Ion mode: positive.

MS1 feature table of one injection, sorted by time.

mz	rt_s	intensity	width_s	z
964.100	135	5.6e4	5	1
968.313	135	4.9e4	9	-
961.960	136	4.8e4	8	-
997.284	136	3.5e4	5	-
977.280	136	3.1e4	5	-
974.078	137	4.6e4	6	-
990.849	137	3.8e4	6	-
985.638	138	7.1e4	8	-
950.563	138	6.4e4	6	-
993.561	138	5.1e4	9	-
994.326	138	3.9e4	7	-
985.969	138	4.4e4	5	-
980.107	138	4.4e4	7	-
960.051	138	3.8e4	5	-
990.454	138	3.7e4	6	-
987.207	138	3.5e4	6	-
968.486	139	5.9e4	9	-
973.965	139	5.3e4	9	-
996.091	139	3.8e4	5	-
952.309	139	3.4e4	7	-
952.063	140	3.8e4	6	-
964.151	140	3.5e4	5	-
970.324	140	3.2e4	8	-
967.103	140	5.9e4	6	-
992.139	140	3.8e4	7	-
960.952	140	3.8e4	6	-
1020.908	143	6.6e4	9	-
1037.878	143	5.4e4	9	-
1045.642	144	6.5e4	9	-
1004.434	144	6.1e4	8	-
1010.541	144	5.7e4	4	-
1002.938	145	6.9e4	5	1
1046.341	145	6.4e4	4	-
1039.889	145	6.0e4	9	-
1029.515	145	5.9e4	9	-
1020.038	145	3.5e4	5	-
1003.513	145	3.5e4	6	-
1037.945	145	7.0e4	9	-
1008.371	145	6.5e4	9	-
1023.563	145	6.4e4	9	-
